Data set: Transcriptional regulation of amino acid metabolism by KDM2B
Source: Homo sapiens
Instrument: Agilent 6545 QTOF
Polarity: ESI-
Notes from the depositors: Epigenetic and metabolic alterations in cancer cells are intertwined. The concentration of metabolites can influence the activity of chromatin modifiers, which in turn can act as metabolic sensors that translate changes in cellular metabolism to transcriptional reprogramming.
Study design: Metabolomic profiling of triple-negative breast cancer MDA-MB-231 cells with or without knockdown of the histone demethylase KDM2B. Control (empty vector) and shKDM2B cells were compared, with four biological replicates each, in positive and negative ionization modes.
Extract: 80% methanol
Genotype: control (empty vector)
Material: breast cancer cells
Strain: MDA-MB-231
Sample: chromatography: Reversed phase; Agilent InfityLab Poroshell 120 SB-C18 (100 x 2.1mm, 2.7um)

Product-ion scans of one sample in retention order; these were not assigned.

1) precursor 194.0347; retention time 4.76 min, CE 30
strong (>30%): 130.9908 89.0034 158.8464 116.9994 162.8382 88.0075 61.0087 190.9990 150.0557
medium (5-30%): 92.9275 146.0259 116.0022 164.0370 90.9320 119.0140 160.8422 60.0122 145.0301 147.0099 72.9626 176.0206 52.0255 186.0546

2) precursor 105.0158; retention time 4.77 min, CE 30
strong (>30%): 105.0179 72.9916
medium (5-30%): 60.3292 96.1995 75.8519 84.3914

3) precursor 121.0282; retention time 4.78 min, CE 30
strong (>30%): 121.0280
medium (5-30%): 71.2524
weak (<5%): 76.0219 59.6942 106.4450 99.0948 114.8274 89.3829

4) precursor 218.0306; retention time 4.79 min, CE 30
strong (>30%): 218.0310 88.0389
medium (5-30%): 146.0811 112.9840 159.8598 127.8683 187.8708 87.0051 71.0123 101.0036
weak (<5%): 86.0085 68.9942 72.9638 137.0233 188.8491

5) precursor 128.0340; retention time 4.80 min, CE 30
strong (>30%): 128.0344 71.5638 116.3181 62.8586 102.2532 73.7547 78.5101 62.4531 61.3669

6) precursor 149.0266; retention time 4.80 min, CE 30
strong (>30%): 92.9947 71.0935

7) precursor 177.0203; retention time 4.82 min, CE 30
strong (>30%): 101.0035 78.9574
medium (5-30%): 146.0256 141.8672 175.0036 158.9246 100.0077 128.0343 98.0228 92.9947 113.0008 131.0151

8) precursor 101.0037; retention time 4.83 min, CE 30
strong (>30%): 101.0036
medium (5-30%): 72.1990 51.6499

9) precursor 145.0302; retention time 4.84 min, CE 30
strong (>30%): 145.0302
medium (5-30%): 87.0244 101.0036 71.2775 88.6809 125.3151 93.6497 63.5862 61.2726

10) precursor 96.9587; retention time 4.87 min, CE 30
strong (>30%): 96.9584 78.9574
weak (<5%): 79.9555

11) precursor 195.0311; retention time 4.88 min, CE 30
strong (>30%): 160.8403
medium (5-30%): 130.9910 89.0035
weak (<5%): 61.0089

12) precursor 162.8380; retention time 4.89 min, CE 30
strong (>30%): 162.8380
medium (5-30%): 118.9903
weak (<5%): 103.0196 71.9419 133.0294 58.9931 92.9938 120.0440 101.0036 142.9910 143.9937 124.9566

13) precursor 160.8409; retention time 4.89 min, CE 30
strong (>30%): 160.8403
medium (5-30%): 101.0035 100.0078
weak (<5%): 72.9916 99.0434 132.9799 57.0333 116.9273 141.8673 131.9834 140.9946 87.0075 157.8621 59.0125 129.8439

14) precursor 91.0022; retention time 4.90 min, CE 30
strong (>30%): 71.8829 79.7620 73.1415 88.2783

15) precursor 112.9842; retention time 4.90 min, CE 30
strong (>30%): 68.9942
medium (5-30%): 112.9846

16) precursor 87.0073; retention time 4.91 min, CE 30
strong (>30%): 87.0075
medium (5-30%): 70.7496 58.1004 67.4041

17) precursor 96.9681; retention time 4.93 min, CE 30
strong (>30%): 78.9574
medium (5-30%): 79.9556

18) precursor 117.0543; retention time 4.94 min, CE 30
strong (>30%): 117.0547 71.0487
medium (5-30%): 99.9243 72.9621

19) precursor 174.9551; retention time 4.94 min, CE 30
strong (>30%): 146.9608
medium (5-30%): 101.0036 100.0077 146.0258 130.9425 118.9649 145.0302

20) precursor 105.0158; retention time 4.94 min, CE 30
strong (>30%): 105.0179 71.4101 72.9916 67.2584
medium (5-30%): 79.7945 65.2025 93.4154

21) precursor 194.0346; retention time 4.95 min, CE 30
strong (>30%): 89.0034 130.9910 162.8381 158.8449 116.9996 92.9275 88.0075 61.0087 190.9990
medium (5-30%): 90.9320 192.0196 164.0350 146.0259 160.8403 60.0122 147.0099 190.0039 116.0022 98.9238

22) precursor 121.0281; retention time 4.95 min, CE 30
strong (>30%): 121.0279
medium (5-30%): 71.7006
weak (<5%): 80.5160 54.0813 62.3073 115.6063 91.8477 82.2788 51.6566 56.2769

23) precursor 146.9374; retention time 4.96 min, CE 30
strong (>30%): 102.9472 70.9538
medium (5-30%): 138.3071 114.3608 124.2889 82.7352 105.3084 91.2264

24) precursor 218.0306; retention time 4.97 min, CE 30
strong (>30%): 218.0310
medium (5-30%): 88.0389 112.9838 172.9901 159.8581 146.0811 143.0510 87.0051
weak (<5%): 142.0550 127.8683 131.0123 68.9942 145.0483 173.9938 187.8708 101.0036 188.0736 86.0092 137.9022 157.8621 103.9190 202.2106

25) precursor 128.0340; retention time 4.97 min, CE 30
strong (>30%): 128.0344 55.4606 70.8027
medium (5-30%): 81.6671 109.5575 51.1407

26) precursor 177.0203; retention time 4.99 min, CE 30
strong (>30%): 101.0035 78.9573
medium (5-30%): 175.0038 146.0258 158.9245 100.0077 141.8672 113.0008 131.0152
weak (<5%): 92.9947

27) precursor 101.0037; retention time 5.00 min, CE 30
strong (>30%): 101.0036
medium (5-30%): 66.0929 56.0549 69.0519 67.9841

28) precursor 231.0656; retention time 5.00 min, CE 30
strong (>30%): 231.0649
medium (5-30%): 143.0705 187.8708
weak (<5%): 101.0036 213.0756 87.0067 99.9243 185.8742 115.9193 169.0867 102.0036 187.0965 82.1029 92.1130

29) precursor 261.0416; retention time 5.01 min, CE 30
strong (>30%): 130.0167 131.0123 203.0809
medium (5-30%): 129.0198 218.0306 217.0335 261.0394 243.0307 244.0256
weak (<5%): 231.0648 101.0036

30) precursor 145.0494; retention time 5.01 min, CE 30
strong (>30%): 101.0594 83.0487 87.0244 83.8841 73.0425
medium (5-30%): 135.1769

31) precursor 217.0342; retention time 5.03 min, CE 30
strong (>30%): 217.0329
medium (5-30%): 88.0388 86.0085 187.0576 172.9902
weak (<5%): 87.0051 200.0194 152.9959 142.0550 146.0794 112.9837 131.0123 130.0152 135.8623 50.8960

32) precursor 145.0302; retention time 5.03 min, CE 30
strong (>30%): 145.0304 101.0597 83.0488
medium (5-30%): 71.2832 81.2195 71.7709 133.6735 70.5418 53.1338 52.1414 82.7074 64.6467

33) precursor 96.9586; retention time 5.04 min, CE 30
strong (>30%): 96.9584 78.9574
weak (<5%): 79.9556

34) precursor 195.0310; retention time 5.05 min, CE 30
strong (>30%): 160.8403 130.9910 89.0034
medium (5-30%): 193.0156 116.9995 61.0087 190.9990 195.0301 92.9275

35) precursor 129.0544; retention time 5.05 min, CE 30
strong (>30%): 72.1147 103.6112 58.4693

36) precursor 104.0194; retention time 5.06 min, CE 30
strong (>30%): 72.9916 96.5773 88.1133

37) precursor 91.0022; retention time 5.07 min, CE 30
strong (>30%): 71.3849 68.0139 50.7616

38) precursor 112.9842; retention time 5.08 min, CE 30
strong (>30%): 68.9943
weak (<5%): 112.9837

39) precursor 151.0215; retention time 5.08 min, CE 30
strong (>30%): 105.0159
medium (5-30%): 104.0196 124.0619 130.9924 122.9501 89.0042 92.1121 93.1036 53.0505

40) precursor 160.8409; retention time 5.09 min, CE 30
strong (>30%): 160.8403
medium (5-30%): 101.0036 100.0077 99.0434
weak (<5%): 132.9799 57.0333 71.9009 116.9273 72.9916 120.9889 62.8955 146.9609 92.9207 115.0190 87.0075 90.9575 135.0980
